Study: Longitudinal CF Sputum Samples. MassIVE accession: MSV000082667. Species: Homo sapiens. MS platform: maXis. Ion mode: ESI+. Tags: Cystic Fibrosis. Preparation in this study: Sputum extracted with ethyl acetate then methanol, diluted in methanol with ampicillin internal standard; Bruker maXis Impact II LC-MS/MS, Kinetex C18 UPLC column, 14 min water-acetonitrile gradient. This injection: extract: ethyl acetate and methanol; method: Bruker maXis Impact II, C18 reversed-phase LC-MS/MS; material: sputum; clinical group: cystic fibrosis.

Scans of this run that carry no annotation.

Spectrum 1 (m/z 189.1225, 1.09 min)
INTENSE (>50%): 86.0918 132.0997. MODERATE (15-50%): 143.1154. FAINT (<15%): 86.0687 87.0972.

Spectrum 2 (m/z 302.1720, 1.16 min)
INTENSE (>50%): 70.0596 215.1378. MODERATE (15-50%): 157.0952 185.0885. FAINT (<15%): 71.0624 110.0674 118.0858 155.0793 158.1010 169.1303 173.1290 216.1418.

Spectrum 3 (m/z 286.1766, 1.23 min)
INTENSE (>50%): 215.1380. MODERATE (15-50%): 70.0599 216.1441. FAINT (<15%): 84.0388 84.0750 118.0821 129.0999 131.0004 141.0992 169.0958 169.1347 201.1190 210.0969.

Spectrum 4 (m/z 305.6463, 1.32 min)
INTENSE (>50%): 110.0677. MODERATE (15-50%): 70.0595 84.0397 176.0809 215.1370 221.1033. FAINT (<15%): 102.0515 111.0703 156.0740 166.0583 239.1141 249.0983 250.0842 267.1105.

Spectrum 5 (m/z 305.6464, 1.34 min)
INTENSE (>50%): 110.0678. MODERATE (15-50%): 70.0594 84.0395 176.0805 215.1387 221.1034 267.1116. FAINT (<15%): 84.0763 166.0599 194.0906 235.1196 239.1130 249.0934 250.0815.

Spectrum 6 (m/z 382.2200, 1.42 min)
INTENSE (>50%): 84.0756 110.0673 129.0992. MODERATE (15-50%): 70.0598 84.0403 86.0921 102.0500 115.0821 136.0737 147.1125 156.0734 186.1225 204.1338 252.0711.

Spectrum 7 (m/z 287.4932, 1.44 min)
INTENSE (>50%): 70.0603 129.0999. MODERATE (15-50%): 72.0749 84.0395 84.0762 86.0933 110.0669 112.0832 127.0843 136.0721. FAINT (<15%): 115.0832 152.0541 155.0802 199.1073.

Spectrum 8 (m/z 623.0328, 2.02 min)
INTENSE (>50%): 540.0096 623.0328. MODERATE (15-50%): 331.9577 393.9685 413.9771 415.9706 455.9871 457.9797 475.9947 477.9921 558.0148. FAINT (<15%): 329.9524 495.9964 541.0086.

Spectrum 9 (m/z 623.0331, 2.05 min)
INTENSE (>50%): 540.0027 623.0295. MODERATE (15-50%): 393.9739 475.9906 477.9884 558.0174. FAINT (<15%): 269.9380 289.9447 291.9368 333.9475 413.9749 415.9714 455.9854 559.0266.

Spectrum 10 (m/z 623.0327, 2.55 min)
INTENSE (>50%): 540.0100 623.0342. MODERATE (15-50%): 393.9721 415.9738 455.9944 475.9940 477.9889 541.0160 558.0175. FAINT (<15%): 287.9470 292.9248 351.9635 353.9619 457.9814.

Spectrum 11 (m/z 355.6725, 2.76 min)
INTENSE (>50%): 136.0730. MODERATE (15-50%): 84.0754 129.0997 137.0755 193.0928. FAINT (<15%): 70.0612 86.0909 102.0499 110.0670 119.0442 130.0845 147.1128 187.1064 215.0999.

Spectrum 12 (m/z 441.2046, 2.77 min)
INTENSE (>50%): 136.0591. FAINT (<15%): 81.0291 84.0393 84.0752 86.0908 120.0779 129.1010 133.0584 137.0594 195.1118 213.1316 216.0834 240.1471 279.1066.
